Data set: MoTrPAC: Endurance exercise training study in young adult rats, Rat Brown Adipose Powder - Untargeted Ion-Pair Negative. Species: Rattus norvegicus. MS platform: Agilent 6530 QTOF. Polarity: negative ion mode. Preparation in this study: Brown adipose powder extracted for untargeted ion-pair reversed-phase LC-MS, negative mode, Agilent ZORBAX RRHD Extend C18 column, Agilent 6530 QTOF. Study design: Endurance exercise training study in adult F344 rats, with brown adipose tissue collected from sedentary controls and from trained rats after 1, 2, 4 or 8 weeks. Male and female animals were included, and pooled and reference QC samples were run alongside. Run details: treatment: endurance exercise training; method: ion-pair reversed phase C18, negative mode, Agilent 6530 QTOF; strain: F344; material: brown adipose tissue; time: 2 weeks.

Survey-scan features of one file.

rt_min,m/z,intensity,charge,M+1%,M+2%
6.57,484.978,4.3e3,-,-,-
6.57,669.016,4.2e3,-,-,-
6.57,393.018,3.6e3,-,-,-
6.57,771.053,3.1e3,-,-,-
6.57,194.938,3.0e3,-,-,-
6.57,296.971,2.8e3,-,-,-
6.57,377.056,2.8e3,-,-,-
6.57,675.030,2.6e3,-,-,-
6.57,436.944,2.5e3,-,-,-
6.57,596.963,2.3e3,-,-,-
6.57,891.011,2.1e3,-,-,-
6.57,386.906,2.1e3,-,-,-
6.57,690.997,2.0e3,-,-,-
6.59,557.004,9.5e3,-,-,-
6.59,817.031,8.6e3,1,24,-
6.59,200.955,6.9e3,-,-,-
6.59,831.074,6.3e3,1,27,-
6.59,1089.094,5.5e3,-,-,-
6.59,404.974,5.0e3,-,-,-
6.59,1067.110,4.8e3,-,-,-
6.59,579.074,4.7e3,-,-,-
6.59,574.968,4.7e3,-,-,-
6.59,653.047,4.1e3,-,-,-
6.59,1077.058,4.1e3,-,-,-
6.59,578.985,4.0e3,-,-,-
6.59,555.084,3.4e3,-,-,-
6.59,250.994,3.4e3,-,-,-
6.59,138.980,3.4e3,-,-,-
6.59,1091.099,3.2e3,-,-,-
6.59,853.055,3.1e3,-,-,-
6.59,640.960,3.1e3,-,-,-
6.59,1113.081,2.8e3,-,-,-
6.59,262.994,2.7e3,-,-,-
6.59,314.943,2.7e3,-,-,-
6.59,394.955,2.6e3,-,-,-
6.59,451.048,2.6e3,-,-,-
6.59,1117.011,2.2e3,-,-,-
6.59,951.030,2.1e3,-,-,-
6.59,319.043,2.1e3,-,-,-
6.60,1105.058,7.9e3,1,33,32
